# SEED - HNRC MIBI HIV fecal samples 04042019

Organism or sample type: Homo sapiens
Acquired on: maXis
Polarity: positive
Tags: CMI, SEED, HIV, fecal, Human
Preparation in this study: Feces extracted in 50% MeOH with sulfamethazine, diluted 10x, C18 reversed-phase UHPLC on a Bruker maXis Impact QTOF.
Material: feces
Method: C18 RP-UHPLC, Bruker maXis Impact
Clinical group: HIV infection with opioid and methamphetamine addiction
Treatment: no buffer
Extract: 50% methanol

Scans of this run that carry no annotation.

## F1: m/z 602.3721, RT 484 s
MZ           INTENSITY
=========================
128.9526     3
602.3702     100

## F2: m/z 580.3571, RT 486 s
MZ           INTENSITY
=========================
580.3547     100

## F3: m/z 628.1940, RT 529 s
MZ           INTENSITY
=========================
73.0465      10
149.0448     6
167.0532     6
207.0308     9
223.0617     34
224.0592     5
225.0404     13
266.9966     19
267.9998     7
281.0496     23
282.0485     7
285.0095     25
286.0076     10
299.0602     30
300.0615     10
301.0544     5
341.0174     8
355.0705     100
356.0688     27
357.0683     11
358.0673     6
359.0276     15
360.0310     7
371.1000     19
372.1003     10
429.0883     10
625.3920     46
626.3933     26

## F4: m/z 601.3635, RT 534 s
MZ           INTENSITY
=========================
184.8863     6
346.7872     3
598.4568     8
599.4541     4
601.3632     100

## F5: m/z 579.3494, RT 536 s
MZ           INTENSITY
=========================
184.8898     6
561.4792     5
579.3524     100

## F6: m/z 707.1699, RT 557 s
MZ           INTENSITY
=========================
184.8886     1
208.8896     1
269.0002     1
281.0544     1
282.0543     1
283.0433     1
299.0690     1
300.7990     1
343.0176     1
355.0679     3
356.0650     3
357.0671     4
361.0274     2
362.0251     1
371.1007     2
373.1017     1
427.3127     3
431.0905     1
524.5014     1
707.1685     100

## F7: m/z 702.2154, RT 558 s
MZ           INTENSITY
=========================
223.0611     35
224.0650     13
225.0401     19
242.8474     10
281.0546     22
282.0521     10
284.8148     10
285.0074     8
299.0621     21
341.0168     30
355.0679     100
356.0699     25
357.0632     16
359.0307     28
360.0264     8
371.0978     27
372.0986     15
373.0973     8
427.3056     9
429.0875     11
506.3050     11
524.4993     12

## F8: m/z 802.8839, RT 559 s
MZ           INTENSITY
=========================
184.8875     10
284.8123     9
802.8853     100

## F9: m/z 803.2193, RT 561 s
MZ           INTENSITY
=========================
184.8877     4
284.8101     4
299.1381     11
427.3158     4
801.5012     14
803.2202     100

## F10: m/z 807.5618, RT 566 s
MZ           INTENSITY
=========================
162.0726     16
284.8141     5
446.7151     5
546.6360     3
803.5575     8
803.8934     15
804.2222     11
804.5502     6
807.5614     100

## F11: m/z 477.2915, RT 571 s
MZ           INTENSITY
=========================
91.0521      4
147.1154     11
177.0134     3
184.8868     11
242.8475     4
253.0413     100
254.0454     10
271.0518     4
309.1051     70
310.1090     16
363.1693     3
365.1689     24
366.1692     11
461.2592     6

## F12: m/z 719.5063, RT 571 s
MZ           INTENSITY
=========================
264.2665     3
265.2719     4
284.8167     3
415.3126     4
581.4496     5
719.5084     100

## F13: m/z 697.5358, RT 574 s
MZ           INTENSITY
=========================
184.8891     3
190.9036     4
242.8429     3
284.8111     5
323.2580     10
397.2606     3
415.3007     4
695.5151     3
697.5377     100

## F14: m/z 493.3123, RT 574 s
MZ           INTENSITY
=========================
184.8891     16
493.3128     100

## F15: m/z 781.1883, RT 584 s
MZ           INTENSITY
=========================
73.0454      1
147.0645     2
149.0445     1
223.0575     1
224.0630     2
225.0412     1
281.0481     2
284.0509     1
284.8126     1
285.0066     2
287.0142     1
299.0602     3
300.0660     1
301.0576     2
342.7787     1
343.0157     1
355.0654     4
356.0674     4
357.0667     7
358.0682     2
360.0246     1
371.0992     1
372.1084     1
373.0899     2
429.0898     1
430.0901     2
431.0860     3
781.1895     100

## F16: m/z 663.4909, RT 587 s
MZ           INTENSITY
=========================
206.8975     5
284.8157     6
421.2682     12
427.3163     9
429.3334     13
435.2862     10
576.4633     12
577.4626     12
625.4045     5
627.4499     5
663.4921     100

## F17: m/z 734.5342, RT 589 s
MZ           INTENSITY
=========================
402.7267     4
454.2923     38
455.2993     10
456.2971     4
553.3827     5
732.5216     6
734.5325     100

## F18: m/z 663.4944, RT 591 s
MZ           INTENSITY
=========================
128.0275     2
284.8154     3
334.2397     4
421.2669     11
422.2700     4
435.2848     2
530.4714     2
576.4589     11
577.4641     3
645.4824     4
646.4866     2
663.4951     100

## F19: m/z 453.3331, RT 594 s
MZ           INTENSITY
=========================
184.8874     12
187.0355     100
188.0372     14
450.2865     7
453.3343     12

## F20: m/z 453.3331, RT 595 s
MZ           INTENSITY
=========================
90.9766      6
184.8904     15
187.0352     100
188.0388     11
242.8473     5
450.2968     9
453.3299     11

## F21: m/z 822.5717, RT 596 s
MZ           INTENSITY
=========================
242.8410     3
525.3600     2
659.5334     3
822.5695     100

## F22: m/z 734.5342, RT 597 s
MZ           INTENSITY
=========================
80.9452      2
344.7679     1
452.2713     1
676.5130     1
697.4872     1
731.5147     2
732.5153     1
734.5340     100

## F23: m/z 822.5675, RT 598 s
MZ           INTENSITY
=========================
206.8937     2
247.8252     2
822.5676     100

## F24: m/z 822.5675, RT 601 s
MZ           INTENSITY
=========================
216.9234     3
226.9472     2
625.4129     2
737.4849     2
758.5382     2
759.5500     2
822.5687     100

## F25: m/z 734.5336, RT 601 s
MZ           INTENSITY
=========================
226.9515     3
436.2796     18
454.2862     5
718.5388     28
719.5424     11
731.5197     4
732.5149     18
734.5327     100

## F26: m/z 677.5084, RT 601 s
MZ           INTENSITY
=========================
128.0299     4
342.7750     2
348.2483     5
435.2814     14
436.2885     3
441.3338     2
538.5229     3
544.4723     2
590.4741     10
591.4843     4
615.5101     2
659.4838     3
677.5082     100

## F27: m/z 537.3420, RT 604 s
MZ           INTENSITY
=========================
184.8917     5
252.2660     7
256.2613     4
262.2519     4
264.2694     3
270.2796     5
281.2952     6
282.2793     28
283.2812     6
299.3033     6
499.2753     4
524.5038     12
537.3391     100

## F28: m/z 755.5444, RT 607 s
MZ           INTENSITY
=========================
216.9222     3
226.9492     4
627.4451     3
701.5079     2
723.5010     3
755.5461     100

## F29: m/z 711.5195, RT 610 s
MZ           INTENSITY
=========================
198.8614     1
201.1652     1
216.9231     1
454.2943     2
635.5024     1
692.5247     1
708.1809     1
709.1647     1
711.5201     100

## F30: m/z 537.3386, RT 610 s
MZ           INTENSITY
=========================
184.8898     5
252.2681     5
256.2652     4
282.2781     43
283.2826     7
299.3064     4
300.3096     4
363.7948     4
499.2715     4
524.5039     3
537.3382     100
